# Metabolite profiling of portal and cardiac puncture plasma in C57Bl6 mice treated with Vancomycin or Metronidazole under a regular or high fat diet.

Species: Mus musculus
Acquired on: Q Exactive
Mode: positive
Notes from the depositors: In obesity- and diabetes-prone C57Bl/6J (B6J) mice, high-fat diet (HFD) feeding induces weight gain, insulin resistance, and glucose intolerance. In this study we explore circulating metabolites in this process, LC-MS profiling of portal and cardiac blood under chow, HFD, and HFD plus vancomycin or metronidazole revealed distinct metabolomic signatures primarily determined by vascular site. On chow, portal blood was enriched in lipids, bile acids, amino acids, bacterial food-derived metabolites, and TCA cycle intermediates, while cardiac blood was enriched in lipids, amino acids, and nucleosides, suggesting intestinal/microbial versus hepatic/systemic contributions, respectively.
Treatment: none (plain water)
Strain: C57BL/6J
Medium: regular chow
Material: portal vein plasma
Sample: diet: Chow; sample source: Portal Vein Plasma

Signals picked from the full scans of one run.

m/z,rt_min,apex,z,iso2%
306.189,1.92,4.9e5,-,-
299.145,1.92,4.9e5,-,-
241.178,1.92,4.4e5,-,-
152.070,1.92,3.2e5,-,-
371.121,1.92,2.9e5,-,-
205.121,1.92,1.8e5,-,-
389.151,1.93,2.6e6,1,12
253.118,1.93,2.2e6,1,-
480.275,1.93,1.9e6,1,-
498.285,1.93,1.9e6,1,-
289.162,1.93,1.8e6,1,-
234.132,1.93,1.8e6,-,-
333.142,1.93,1.5e6,1,-
380.334,1.93,1.3e6,1,-
220.117,1.93,1.3e6,-,-
408.365,1.93,1.1e6,-,-
280.173,1.93,1.0e6,-,-
559.170,1.93,8.2e5,-,-
410.323,1.93,7.7e5,-,-
755.553,1.93,6.2e5,1,-
196.104,1.93,5.5e5,-,-
700.566,1.93,5.2e5,-,-
205.106,1.93,4.6e5,-,-
363.307,1.93,4.1e5,-,-
784.659,1.93,4.0e5,-,-
496.417,1.93,4.0e5,-,-
738.527,1.93,3.8e5,1,-
377.323,1.93,3.5e5,-,-
466.407,1.93,3.4e5,-,-
198.075,1.93,2.8e5,-,-
197.153,1.93,2.6e5,-,-
462.264,1.93,2.5e5,-,-
345.142,1.93,2.4e5,-,-
331.126,1.93,2.2e5,-,-
212.163,1.93,2.1e5,-,-
528.408,1.93,2.1e5,-,-
121.100,1.93,2.0e5,-,-
510.434,1.93,2.0e5,-,-
244.189,1.93,1.8e6,1,-
424.360,1.93,1.1e6,1,-
438.376,1.93,1.0e6,1,-
407.276,1.93,9.6e5,1,-
211.168,1.93,6.5e5,-,-
193.158,1.93,5.7e5,-,-
256.225,1.93,4.9e5,-,-
482.402,1.93,4.4e5,-,-
215.163,1.93,4.0e5,-,-
496.270,1.93,3.5e5,-,-
223.987,1.93,3.4e5,-,-
249.131,1.93,3.0e5,-,-
673.280,1.93,2.9e5,-,-
183.137,1.93,2.5e5,-,-
201.147,1.93,2.5e5,-,-
458.345,1.93,2.3e5,-,-
150.090,1.93,2.3e5,-,-
247.053,1.93,2.1e5,-,-
132.101,1.93,2.1e5,-,-
200.163,1.93,2.0e5,-,-
193.121,1.93,1.8e5,-,-
214.179,1.94,2.8e6,1,-
181.025,1.94,2.5e6,-,-
424.303,1.94,2.5e6,1,-
163.132,1.94,2.0e6,1,-
198.052,1.94,1.8e6,-,-
301.116,1.94,1.8e6,1,-
76.272,1.94,1.5e6,-,-
226.179,1.94,1.3e6,1,-
173.116,1.94,1.3e6,-,-
357.276,1.94,1.2e6,1,-
386.140,1.94,1.2e6,1,-
668.454,1.94,1.0e6,1,-
302.230,1.94,9.3e5,-,-
76.271,1.94,8.4e5,-,-
342.064,1.94,8.3e5,-,-
389.266,1.94,7.9e5,1,-
258.058,1.94,7.5e5,-,-
167.106,1.94,7.3e5,-,-
361.137,1.94,7.0e5,-,-
288.215,1.94,6.0e5,-,-
370.059,1.94,5.7e5,-,-
344.093,1.94,4.7e5,-,-
76.384,1.94,4.6e5,-,-
190.143,1.94,4.5e5,-,-
274.199,1.94,4.4e5,-,-
531.307,1.94,3.7e5,-,-
172.169,1.94,3.6e5,-,-
417.182,1.94,3.5e5,-,-
468.386,1.94,3.5e5,-,-
167.046,1.94,3.2e5,-,-
279.091,1.94,3.1e5,-,-
175.147,1.94,3.0e5,-,-
450.045,1.94,2.9e5,-,-
358.109,1.94,2.9e5,-,-
346.146,1.94,2.8e5,-,-
198.148,1.94,2.7e5,-,-
115.075,1.94,2.5e5,-,-
101.059,1.94,2.5e5,-,-
511.346,1.94,2.4e5,-,-
183.077,1.94,2.4e5,-,-
200.091,1.94,2.3e5,-,-
76.382,1.94,2.3e5,-,-
235.152,1.94,2.1e5,-,-
184.132,1.94,1.9e5,-,-
143.106,1.94,1.8e5,-,-
180.158,1.94,1.8e5,-,-
154.093,1.94,1.8e5,-,-
373.271,1.94,2.3e6,1,-
246.058,1.94,1.4e6,-,-
391.281,1.94,1.1e6,1,-
71.085,1.94,6.8e5,-,-
353.245,1.94,6.5e5,1,-
347.219,1.94,5.9e5,-,-
232.042,1.94,5.7e5,-,-
242.210,1.94,5.3e5,-,-
84.080,1.94,4.5e5,-,-
242.173,1.94,3.7e5,-,-
216.194,1.94,3.5e5,-,-
287.194,1.94,3.5e5,-,-
219.157,1.94,3.4e5,-,-
371.255,1.94,3.1e5,-,-
222.051,1.94,2.5e5,-,-
244.226,1.94,2.3e5,-,-
154.085,1.94,1.8e5,-,-
355.260,1.95,1.1e6,1,-
216.158,1.95,4.3e5,-,-
83.060,1.95,1.0e6,-,-
111.020,1.95,3.7e5,-,-
107.070,1.95,2.0e5,-,-
182.080,1.95,1.8e5,-,-
207.158,1.96,2.3e6,1,-
158.026,1.96,1.2e6,1,-
304.297,1.96,5.2e5,1,-
261.131,1.96,3.9e5,-,-
332.329,1.96,3.2e5,-,-
647.152,1.96,2.2e5,-,-
73.064,1.96,2.1e5,-,-
224.184,1.96,3.2e5,-,-
682.121,1.96,5.0e5,1,33
283.173,1.96,4.2e5,-,-
344.225,1.96,3.0e5,-,-
131.106,1.97,3.5e5,-,-
130.049,1.97,2.6e5,-,-
87.080,1.97,6.0e5,-,-
131.533,1.97,5.8e5,-,-
105.090,1.97,4.9e5,-,-
86.096,1.97,3.5e5,-,-
132.530,1.97,2.4e5,-,-
244.062,1.98,1.1e6,1,-
262.178,1.98,4.0e5,1,-
269.184,1.98,3.5e5,-,-
250.054,1.98,3.5e5,-,-
232.068,1.98,3.2e5,-,-
182.019,1.98,2.0e5,-,-
133.085,1.98,2.0e5,-,-
369.349,1.98,7.5e5,1,-
79.021,1.98,5.0e5,-,-
286.210,1.98,4.9e5,-,-
463.853,1.98,2.5e5,-,-
145.060,1.98,2.1e5,-,-
140.999,1.99,4.3e5,-,-
140.106,1.99,4.2e5,-,-
461.855,1.99,2.8e5,-,-
203.127,1.99,1.7e5,-,-
206.065,1.99,4.1e5,-,-
274.076,2.00,6.7e5,1,-
497.057,2.00,4.5e5,-,-
446.051,2.01,8.1e5,-,-
717.055,2.01,6.8e5,-,-
300.199,2.01,6.4e5,-,-
217.055,2.01,5.0e5,-,-
342.042,2.01,4.1e5,-,-
177.042,2.01,3.7e5,-,-
393.048,2.01,3.2e5,-,-
283.048,2.01,2.8e5,-,-
713.060,2.01,1.4e6,1,83
338.048,2.01,1.2e6,-,-
711.063,2.01,1.2e6,1,-
340.045,2.01,9.6e5,-,-
499.054,2.01,6.2e5,-,-
709.067,2.01,6.0e5,-,-
448.048,2.01,5.5e5,-,-
501.051,2.01,4.9e5,-,-
285.045,2.01,4.5e5,-,-
179.039,2.01,3.9e5,-,-
391.051,2.01,3.7e5,-,-
287.042,2.01,2.9e5,-,-
442.057,2.01,2.8e5,-,-
395.045,2.01,2.0e5,-,-
495.060,2.01,1.9e5,-,-
444.054,2.02,8.1e5,-,-
336.050,2.02,5.8e5,-,-
174.050,2.02,5.1e5,-,-
719.052,2.02,2.5e5,-,-
102.127,2.03,7.3e5,1,-
232.153,2.04,1.6e6,1,-
318.225,2.04,6.8e5,1,-
304.209,2.04,1.7e5,-,-
184.985,2.05,2.7e5,-,-
350.251,2.05,1.8e5,-,-
460.266,2.05,2.3e5,-,-
171.185,2.07,2.1e5,-,-
226.082,2.09,2.2e5,-,-
387.085,2.10,3.1e5,-,-
240.179,2.14,1.9e5,-,-
333.188,2.24,6.1e5,-,-
296.183,2.25,2.7e5,1,-
225.998,2.25,8.1e5,1,9
144.981,2.25,2.2e5,-,-
112.075,2.26,2.8e5,-,-
373.128,2.27,5.2e5,-,-
371.121,2.27,3.8e5,-,-
372.125,2.29,2.9e6,-,-
253.118,2.29,6.2e5,1,9
389.151,2.29,4.1e5,1,-
417.182,2.29,2.5e5,1,-
394.350,2.29,2.1e5,1,-
266.137,2.29,3.8e5,-,-
380.334,2.30,3.7e5,1,-
195.075,2.30,2.4e5,-,-
255.157,2.30,1.2e6,-,-
291.178,2.30,8.9e5,1,-
248.147,2.30,4.6e5,-,-
205.106,2.30,3.6e5,-,-
344.094,2.30,3.0e5,-,-
336.235,2.30,2.9e5,-,-
313.160,2.30,2.9e5,1,-
278.158,2.30,2.3e5,-,-
301.116,2.31,2.7e6,-,-
315.131,2.31,9.9e5,1,-
256.225,2.31,7.2e5,1,-
137.095,2.31,6.8e5,-,-
268.152,2.31,4.2e5,-,-
258.204,2.31,2.7e5,-,-
172.169,2.31,2.5e5,-,-
181.121,2.31,2.0e5,-,-
410.323,2.31,2.0e5,-,-
391.147,2.31,1.9e5,-,-
150.091,2.31,1.9e5,-,-
173.116,2.31,2.9e6,1,-
155.106,2.31,1.8e6,1,-
211.168,2.31,1.5e6,1,-
193.158,2.31,1.2e6,1,-
273.252,2.31,1.1e6,1,-
190.143,2.31,6.1e5,-,-
386.140,2.31,5.7e5,1,-
175.147,2.31,5.5e5,-,-
167.106,2.31,4.1e5,-,-
95.085,2.31,3.2e5,-,-
357.276,2.31,3.1e5,1,-
250.176,2.31,2.5e5,-,-
119.085,2.31,2.4e5,-,-
185.030,2.31,2.0e5,-,-
559.170,2.32,7.2e5,1,-
261.131,2.32,6.1e5,1,-
87.080,2.32,5.9e5,-,-
105.090,2.32,5.1e5,-,-
197.153,2.32,4.7e5,-,-
166.085,2.32,4.0e5,-,-
466.407,2.32,4.0e5,1,-
179.142,2.32,3.8e5,-,-
211.132,2.32,3.6e5,-,-
259.236,2.32,3.0e5,-,-
109.101,2.32,2.4e5,-,-
161.132,2.32,2.2e5,-,-
386.225,2.32,2.0e5,-,-
496.205,2.32,1.9e5,-,-
208.059,2.32,1.8e5,-,-
153.090,2.32,2.1e6,1,-
246.058,2.32,1.1e6,1,-
224.184,2.32,8.6e5,1,-
452.392,2.32,6.9e5,1,-
131.106,2.32,5.4e5,-,-
302.119,2.32,4.8e5,-,-
346.146,2.32,4.3e5,-,-
217.161,2.32,3.8e5,-,-
73.064,2.32,3.7e5,-,-
363.217,2.32,3.5e5,1,-
191.127,2.32,3.1e5,-,-
252.215,2.32,2.2e5,-,-
248.021,2.32,2.2e5,-,-
345.142,2.32,1.8e5,-,-
303.178,2.32,1.8e5,-,-
331.126,2.32,1.8e5,-,-
253.053,2.33,6.7e5,-,-
200.163,2.33,4.1e5,-,-
289.246,2.33,2.3e5,-,-
218.153,2.33,2.2e5,-,-
615.428,2.33,2.6e6,1,8
333.142,2.33,2.3e6,1,-
438.376,2.33,9.8e5,1,-
232.068,2.33,6.4e5,-,-
230.174,2.33,6.1e5,1,-
279.091,2.33,5.9e5,1,-
263.147,2.33,2.5e5,-,-
182.019,2.33,1.8e5,-,-
159.101,2.34,5.8e5,-,-
370.059,2.34,5.6e5,1,-
212.163,2.34,5.3e5,-,-
145.060,2.34,2.9e5,-,-
189.063,2.34,2.8e5,-,-
232.131,2.34,2.1e5,-,-
194.084,2.34,1.8e5,-,-
176.127,2.34,1.8e5,-,-
186.148,2.34,2.6e5,-,-
424.360,2.35,9.0e5,1,-
244.225,2.35,3.3e5,-,-
249.031,2.35,2.1e5,-,-
139.075,2.35,1.1e6,1,-
210.111,2.35,3.0e5,-,-
276.128,2.35,2.5e5,-,-
274.076,2.36,1.3e6,1,-
342.064,2.36,1.3e6,1,4
305.157,2.36,1.9e5,-,-
191.106,2.36,6.2e5,1,-
198.148,2.36,3.8e5,1,-
212.091,2.36,3.1e5,-,-
425.306,2.37,6.4e5,1,-
203.076,2.37,5.3e5,-,-
242.173,2.37,3.9e5,1,-
128.045,2.37,3.2e5,-,-
362.140,2.37,2.0e5,-,-
240.158,2.37,1.7e5,-,-
216.158,2.38,7.7e5,-,-
242.210,2.38,6.4e5,1,-
389.266,2.38,6.3e5,1,-
353.245,2.38,5.8e5,1,-
371.255,2.38,3.3e5,1,-
424.303,2.38,2.3e6,-,-
102.091,2.38,4.9e5,-,-
174.050,2.38,1.0e6,-,-
302.230,2.38,6.0e5,1,-
407.276,2.38,5.9e5,-,-
361.137,2.39,1.0e6,-,-
149.026,2.39,6.3e5,-,-
171.148,2.40,2.2e6,1,-
217.055,2.40,9.8e5,-,-
172.132,2.41,6.9e5,1,-
144.981,2.41,4.2e5,-,-
146.979,2.41,2.4e5,-,-
357.276,2.42,2.3e5,1,-
288.215,2.42,9.6e5,1,-
184.132,2.42,4.0e5,-,-
202.143,2.43,4.3e5,-,-
392.285,2.45,2.6e5,-,-
346.166,2.45,1.8e5,1,-
137.070,2.45,2.0e5,-,-
150.057,2.46,2.2e5,-,-
223.987,2.47,3.5e5,-,-
355.260,2.47,2.7e5,-,-
132.101,2.48,1.9e6,-,-
426.318,2.48,1.5e6,1,5
391.281,2.48,1.0e6,-,-
373.271,2.48,8.9e5,1,-
288.251,2.48,1.9e5,1,-
173.164,2.48,1.8e5,-,-
156.101,2.48,8.3e5,-,-
128.106,2.48,2.5e5,-,-
332.252,2.49,4.2e5,1,-
216.194,2.49,1.3e6,1,-
274.199,2.49,9.1e5,-,-
256.189,2.50,2.2e5,-,-
170.117,2.50,7.8e5,1,-
338.048,2.51,5.1e5,-,-
269.184,2.52,2.8e5,-,-
146.059,2.53,3.9e5,-,-
188.127,2.53,3.7e5,1,-
242.173,2.54,3.8e5,-,-
461.855,2.54,2.8e5,-,-
171.075,2.55,1.1e6,-,-
177.090,2.57,1.2e6,-,-
288.198,2.58,9.1e5,-,-
251.184,2.58,4.8e5,1,-
463.853,2.58,2.4e5,-,-
177.090,2.58,1.3e6,-,-
171.075,2.58,1.1e6,-,-
86.096,2.58,5.0e5,-,-
144.981,2.58,3.4e5,-,-
336.051,2.58,2.7e5,-,-
260.184,2.58,2.5e5,-,-
146.980,2.58,1.8e5,-,-
151.005,2.58,7.2e5,-,-
247.053,2.59,1.1e6,1,5
178.093,2.59,1.7e5,-,-
288.079,2.60,2.6e5,1,-
141.040,2.62,2.6e5,-,-
295.046,2.62,2.1e5,-,-
482.402,2.63,2.2e5,-,-
468.386,2.64,2.7e5,-,-
144.981,2.64,2.4e5,-,-
193.142,2.66,1.0e6,-,-
713.061,2.66,5.0e5,1,-
711.063,2.66,4.5e5,-,-
340.045,2.66,3.9e5,-,-
172.071,2.66,3.7e5,-,-
228.158,2.66,3.2e5,1,-
117.090,2.66,2.2e5,-,-
223.025,2.66,5.6e5,1,-
446.051,2.66,3.0e5,-,-
444.054,2.66,2.7e5,-,-
709.066,2.69,2.4e5,-,-
